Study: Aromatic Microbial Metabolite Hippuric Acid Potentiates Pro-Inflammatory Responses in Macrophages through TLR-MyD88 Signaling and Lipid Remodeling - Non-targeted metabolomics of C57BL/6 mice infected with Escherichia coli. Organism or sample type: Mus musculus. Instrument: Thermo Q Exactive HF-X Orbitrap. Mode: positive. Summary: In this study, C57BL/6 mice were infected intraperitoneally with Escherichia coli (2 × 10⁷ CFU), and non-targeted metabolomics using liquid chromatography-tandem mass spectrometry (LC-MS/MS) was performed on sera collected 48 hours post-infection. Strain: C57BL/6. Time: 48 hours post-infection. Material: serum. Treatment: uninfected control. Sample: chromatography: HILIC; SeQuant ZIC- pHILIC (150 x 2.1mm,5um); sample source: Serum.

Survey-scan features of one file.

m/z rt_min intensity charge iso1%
194.085 11.60 6.4e6 - -
728.810 11.60 4.8e5 - -
118.087 11.62 6.1e6 - -
172.134 11.62 2.7e6 - -
59.061 11.64 5.5e6 - -
74.097 11.64 1.6e6 - -
124.087 11.64 1.3e6 - -
186.161 11.64 4.4e5 - -
176.976 11.66 7.0e5 - -
212.091 11.66 6.4e5 - -
221.150 11.68 3.8e5 - -
91.055 11.69 1.4e6 - -
135.102 11.71 7.1e6 - -
111.117 11.71 4.7e5 - -
175.145 11.75 6.2e6 1 8
217.108 11.75 2.2e6 - -
308.092 11.75 6.3e5 - -
149.024 11.77 6.9e6 - -
194.085 11.77 6.1e6 - -
124.087 11.77 1.6e6 - -
176.967 11.79 6.0e5 - -
309.166 11.79 4.0e5 - -
126.103 11.81 3.3e6 1 6
109.076 11.81 9.8e5 - -
203.151 11.83 4.5e6 - -
61.040 11.84 1.9e6 - -
59.061 11.88 5.5e6 - -
124.087 11.88 1.8e6 1 6
140.156 11.88 3.2e5 - -
147.113 11.90 4.0e6 1 6
151.626 11.90 6.6e5 - -
62.060 11.92 5.2e6 - -
116.071 11.94 1.2e6 - -
176.975 12.00 5.2e5 - -
204.148 12.03 4.3e5 - -
162.164 12.09 5.1e5 - -
228.196 12.09 3.3e5 - -
194.085 12.11 5.9e6 - -
357.250 12.11 4.0e5 - -
179.129 12.11 3.6e5 - -
114.092 12.13 4.6e6 - -
273.149 12.13 3.7e5 - -
124.087 12.15 1.5e6 - -
198.954 12.16 2.8e6 - -
217.998 12.18 3.1e6 - -
90.092 12.18 5.3e5 - -
59.061 12.20 5.2e6 - -
165.089 12.20 2.9e6 - -
61.040 12.20 1.7e6 - -
59.061 12.26 5.6e6 - -
194.085 12.30 6.5e6 - -
149.024 12.30 6.5e6 - -
130.087 12.30 1.3e6 - -
84.081 12.30 4.3e5 - -
190.164 12.32 2.4e6 1 7
114.092 12.33 4.5e6 - -
195.123 12.33 1.4e6 - -
176.967 12.35 5.8e5 - -
100.112 12.35 3.7e5 - -
176.968 12.37 4.1e5 - -
61.040 12.39 1.9e6 - -
552.846 12.39 8.9e5 - -
122.082 12.41 6.6e6 - -
114.092 12.41 4.5e6 - -
165.089 12.43 5.5e6 - -
132.102 12.48 4.0e5 - -
198.954 12.50 2.9e6 - -
550.882 12.50 6.8e5 - -
190.050 12.50 4.4e5 - -
118.087 12.56 6.3e6 - -
59.061 12.56 6.2e6 - -
172.134 12.56 2.6e6 - -
191.140 12.56 2.4e6 1 8
171.113 12.60 4.4e6 - -
202.592 12.62 8.2e5 2 18
404.176 12.62 6.7e5 - -
194.079 12.62 4.1e5 - -
133.098 12.64 1.7e6 - -
86.097 12.69 7.7e5 - -
242.162 12.69 3.9e5 - -
149.024 12.71 6.8e6 - -
195.123 12.71 1.3e6 - -
91.055 12.73 1.7e6 - -
170.093 12.79 6.0e6 - -
134.101 12.79 1.0e6 - -
124.087 12.79 6.7e5 - -
212.090 12.79 5.8e5 - -
122.082 12.80 6.5e6 - -
114.092 12.80 4.7e6 - -
115.087 12.80 2.4e6 1 5
118.087 12.82 5.6e6 - -
88.076 12.82 5.1e6 - -
172.134 12.82 2.6e6 - -
117.074 12.82 4.7e5 - -
70.065 12.84 4.6e5 - -
176.968 12.86 4.1e5 - -
124.087 12.88 6.3e5 - -
122.082 12.90 7.0e6 - -
72.081 12.92 2.5e6 - -
123.595 12.92 6.3e5 - -
